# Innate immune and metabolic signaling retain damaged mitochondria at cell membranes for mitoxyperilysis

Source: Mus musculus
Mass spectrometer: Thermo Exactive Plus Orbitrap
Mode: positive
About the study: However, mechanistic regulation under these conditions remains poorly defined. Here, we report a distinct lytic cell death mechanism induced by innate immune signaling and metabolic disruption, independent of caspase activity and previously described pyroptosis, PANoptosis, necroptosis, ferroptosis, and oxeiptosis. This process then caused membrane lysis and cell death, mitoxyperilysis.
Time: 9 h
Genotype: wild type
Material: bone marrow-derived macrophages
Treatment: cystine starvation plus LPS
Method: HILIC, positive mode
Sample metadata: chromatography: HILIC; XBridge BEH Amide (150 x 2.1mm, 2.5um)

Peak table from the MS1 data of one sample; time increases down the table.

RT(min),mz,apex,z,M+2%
17.29,380.0267,1.4e6,-,-
17.29,790.0401,1.2e6,1,-
17.29,872.0422,8.7e5,-,-
17.29,216.0214,6.8e5,-,-
17.29,816.5282,5.1e5,-,-
17.29,898.5308,3.8e5,-,-
17.29,734.5258,3.4e5,-,-
17.29,693.5234,2.7e5,-,-
17.29,319.2597,1.9e5,-,-
17.32,369.0720,1.5e6,-,-
17.32,708.0373,1.5e6,1,-
17.32,269.1130,6.7e5,-,-
17.32,775.5264,5.3e5,-,-
17.32,113.9635,3.6e5,-,-
17.32,84.1234,2.6e5,-,-
17.32,185.1810,2.4e5,-,-
17.36,673.5328,2.1e6,-,-
17.36,797.0391,1.6e6,-,-
17.36,879.0416,1.4e6,2,-
17.36,533.0786,8.4e5,-,-
17.36,615.0800,7.3e5,-,-
17.36,287.0694,5.8e5,-,-
17.36,176.0292,5.4e5,-,-
17.36,697.0833,5.2e5,-,-
17.36,322.1862,4.6e5,-,-
17.36,633.0344,4.4e5,-,-
17.36,451.0752,4.1e5,-,-
17.36,604.1262,3.7e5,-,-
17.36,514.0074,2.6e5,-,-
17.36,170.0324,2.6e5,-,-
17.36,267.9982,2.0e5,-,-
17.40,158.0298,2.6e6,-,-
17.40,714.5348,2.4e6,1,-
17.40,564.1448,2.2e6,-,-
17.40,821.1071,2.2e6,-,-
17.40,728.1498,2.1e6,-,-
17.40,838.0396,1.6e6,-,-
17.40,177.0373,1.6e6,-,-
17.40,791.0599,1.5e6,-,-
17.40,873.0629,1.5e6,-,-
17.40,155.0554,1.3e6,-,-
17.40,632.5325,1.3e6,-,-
17.40,137.0450,1.1e6,-,-
17.40,810.1524,1.0e6,-,-
17.40,709.0570,9.7e5,-,-
17.40,715.0371,9.6e5,-,-
17.40,674.0346,8.1e5,-,-
17.40,432.0041,6.1e5,-,-
17.40,503.0525,6.1e5,-,-
17.40,572.0387,6.0e5,-,-
17.40,341.0429,5.6e5,-,-
17.40,91.6216,5.5e5,-,-
17.40,177.0744,4.7e5,-,-
17.40,736.0438,4.1e5,-,-
17.40,596.0098,3.8e5,-,-
17.40,654.0413,3.3e5,-,-
17.40,591.5318,3.1e5,-,-
17.40,133.0736,2.3e5,-,-
17.40,562.0099,2.0e5,-,-
17.44,337.1445,1.3e6,-,-
17.44,89.0595,8.2e5,-,-
17.44,263.0732,2.9e5,-,-
17.47,266.0966,2.5e6,-,-
17.47,162.1122,2.5e6,-,-
17.47,125.0207,1.3e6,-,-
17.47,430.1023,7.0e5,-,-
17.47,289.0375,3.0e5,-,-
17.47,708.4876,3.0e5,-,-
17.47,105.0037,1.9e5,-,-
17.51,288.2020,7.2e5,-,-
17.51,114.0660,4.2e5,-,-
17.51,759.9767,3.3e5,-,-
17.51,253.9735,2.6e5,-,-
17.51,496.1722,2.1e5,-,-
17.55,237.0451,1.2e6,-,-
17.55,319.0476,1.1e6,-,-
17.55,565.0564,7.4e5,-,-
17.55,877.0091,6.0e5,-,-
17.55,647.0587,4.2e5,-,-
17.55,401.0504,3.8e5,-,-
17.55,310.1838,3.6e5,-,-
17.55,139.0976,3.4e5,-,-
17.55,872.9931,2.0e5,-,-
17.59,162.0247,1.5e6,-,-
17.59,191.0399,1.2e6,-,-
17.59,326.0299,9.4e5,-,-
17.59,355.0452,8.5e5,-,-
17.59,601.0542,7.2e5,-,-
17.59,836.0072,7.0e5,-,-
17.59,140.0428,5.3e5,-,-
17.59,490.0360,4.7e5,-,-
17.59,360.0740,4.6e5,-,-
17.59,442.0772,4.3e5,-,-
17.59,408.0329,3.9e5,-,-
17.59,831.4925,3.7e5,-,-
17.59,665.9997,3.7e5,-,-
17.59,244.0272,3.6e5,-,-
17.59,414.1685,3.0e5,-,-
17.59,672.0036,2.8e5,-,-
17.59,469.0744,2.8e5,-,-
17.59,256.0899,2.7e5,-,-
17.59,667.9868,2.3e5,-,-
17.59,279.9694,2.3e5,-,-
17.59,847.9923,1.9e5,-,-
17.63,820.0506,2.3e6,1,9
17.63,872.5340,1.2e6,1,-
17.63,638.5114,1.1e6,-,-
17.63,387.0715,5.9e5,-,-
17.63,852.9708,4.3e5,-,-
17.63,713.0040,4.3e5,-,-
17.63,278.0713,3.5e5,-,-
17.63,688.0846,3.0e5,-,-
17.63,556.0074,2.7e5,-,-
17.63,257.9877,2.1e5,-,-
17.66,831.5334,1.3e6,2,-
17.66,790.5316,1.3e6,-,-
17.66,120.0653,8.0e5,-,-
17.66,708.5285,6.8e5,-,-
17.66,789.9892,6.0e5,-,-
17.66,844.5192,5.5e5,-,-
17.66,166.0836,4.0e5,-,-
17.66,551.0782,3.7e5,-,-
17.66,626.5272,3.3e5,-,-
17.66,499.9822,3.2e5,-,-
17.66,496.0183,2.8e5,-,-
17.66,633.0794,2.6e5,-,-
17.66,689.9690,2.4e5,-,-
17.70,60.0445,1.3e6,-,-
17.70,488.1339,1.3e6,1,-
17.70,749.5295,1.1e6,2,-
17.70,245.0624,1.1e6,-,-
17.70,173.0294,9.3e5,-,-
17.70,337.0347,6.1e5,-,-
17.70,667.5284,4.7e5,2,-
17.70,422.1046,4.0e5,-,-
17.70,83.0602,3.3e5,-,-
17.70,754.5054,2.9e5,-,-
17.70,570.1364,2.6e5,-,-
17.70,510.1157,2.5e5,-,-
17.74,790.0398,2.4e6,1,-
17.74,872.0423,1.9e6,-,-
17.74,713.1108,1.1e6,1,-
17.74,549.1068,1.1e6,-,-
17.74,357.0607,1.0e6,-,-
17.74,104.1068,1.0e6,-,-
17.74,857.5287,9.7e5,-,-
17.74,898.5300,7.3e5,-,-
17.74,775.5259,7.3e5,1,-
17.74,734.5255,6.8e5,2,-
17.74,91.6217,5.6e5,-,-
17.74,603.0699,5.2e5,-,-
17.74,887.0502,4.5e5,-,-
17.74,521.0674,3.4e5,-,-
17.74,349.0468,3.2e5,-,-
17.74,685.0717,3.1e5,-,-
17.74,767.0733,2.7e5,-,-
17.74,513.0535,2.5e5,-,-
17.74,384.1487,2.2e5,-,-
17.78,214.0058,2.5e6,-,-
17.78,192.0239,2.3e6,-,-
17.78,423.1394,2.1e6,-,-
17.78,296.0082,2.0e6,-,-
17.78,542.0177,1.6e6,-,-
17.78,609.1273,1.5e6,-,-
17.78,527.1248,1.4e6,-,-
17.78,467.1034,1.2e6,-,-
17.78,313.0347,1.1e6,-,-
17.78,631.1083,1.0e6,-,-
17.78,816.5280,1.0e6,2,-
17.78,90.0548,1.0e6,-,-
17.78,378.0110,9.8e5,-,-
17.78,460.0141,9.4e5,-,-
17.78,327.0503,8.5e5,-,-
17.78,559.0431,8.1e5,-,-
17.78,401.1576,8.1e5,-,-
17.78,795.1130,8.0e5,-,-
17.78,624.0191,8.0e5,-,-
17.78,221.0502,7.9e5,-,-
17.78,706.0214,7.0e5,-,-
17.78,385.0556,5.8e5,-,-
17.78,788.0241,5.5e5,-,-
17.78,573.0592,5.1e5,-,-
17.78,693.5234,4.6e5,-,-
17.78,641.0456,4.4e5,-,-
17.78,655.0608,4.3e5,-,-
17.78,691.1279,4.2e5,-,-
17.78,899.0315,3.7e5,-,-
17.78,870.0262,3.7e5,-,-
17.78,652.5232,3.1e5,-,-
17.78,815.5195,3.1e5,-,-
17.78,824.0315,2.8e5,-,-
17.78,102.0547,2.4e5,-,-
17.78,742.0280,2.4e5,-,-
17.78,89.5066,2.4e5,-,-
17.78,757.0355,2.1e5,-,-
17.78,658.0506,1.9e5,-,-
17.81,202.0059,2.3e6,-,-
17.81,891.5224,1.7e6,2,-
17.81,727.5174,1.7e6,-,-
17.81,768.5182,1.5e6,2,-
